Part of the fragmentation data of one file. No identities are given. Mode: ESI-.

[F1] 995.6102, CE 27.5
279.233; 1000 / 476.278; 925 / 78.958; 307 / 196.037; 97 /
477.281; 87 / 280.236; 75 / 140.011; 67

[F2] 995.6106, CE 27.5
279.233; 1000 / 476.278; 528 / 280.236; 83 / 78.958; 75 /
477.282; 55

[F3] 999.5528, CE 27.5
309.207; 1000 / 197.118; 425 / 397.135; 196 / 291.197; 182 /
415.146; 134 / 71.013; 102 / 111.080; 91 / 89.023; 90 /
310.211; 80 / 101.023; 71

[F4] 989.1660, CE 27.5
315.051; 1000 / 395.008; 761 / 300.027; 381 / 271.025; 260 /
255.030; 124 / 316.054; 82 / 396.011; 65 / 243.030; 64 /
272.031; 43

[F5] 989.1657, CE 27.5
315.051; 1000 / 395.008; 730 / 300.027; 383 / 271.025; 278 /
255.030; 136 / 316.054; 72 / 243.029; 63 / 396.011; 57 /
272.031; 54

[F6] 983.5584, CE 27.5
293.212; 1000 / 309.207; 831 / 397.135; 377 / 197.118; 361 /
291.197; 207 / 415.146; 193 / 71.013; 173 / 89.023; 133 /
101.023; 121 / 195.139; 83

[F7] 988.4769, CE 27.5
925.480; 1000 / 926.483; 185 / 71.013; 105 / 89.023; 70 /
113.023; 66 / 85.028; 58 / 101.023; 45

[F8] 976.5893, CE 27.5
481.257; 1000 / 245.043; 556 / 152.995; 402 / 78.958; 281 /
253.217; 250 / 171.006; 120 / 482.260; 101

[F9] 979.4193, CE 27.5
365.051; 1000 / 203.019; 951 / 69.033; 324 / 97.028; 198 /
179.034; 179 / 185.008; 166 / 135.044; 162 / 99.008; 80 /
141.018; 66 / 366.055; 56

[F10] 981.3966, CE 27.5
191.055; 1000 / 981.397; 891 / 93.033; 588 / 135.044; 537 /
133.029; 347 / 789.333; 228 / 85.028; 173 / 173.045; 142 /
87.008; 118 / 179.034; 111

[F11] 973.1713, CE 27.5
315.051; 1000 / 395.008; 785 / 300.027; 376 / 271.025; 288 /
255.030; 138 / 243.030; 76 / 316.054; 69 / 396.010; 59 /
272.031; 48

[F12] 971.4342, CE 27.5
721.240; 1000 / 71.013; 495 / 101.023; 403 / 89.023; 398 /
739.252; 351 / 113.023; 226 / 559.188; 211 / 125.023; 163 /
87.008; 160 / 179.055; 157

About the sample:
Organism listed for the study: Oenanthe javanica
Acquired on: Q Exactive
Project: Reference metabolome of Oenanthe javanica, several tissues, redundant spectra removed
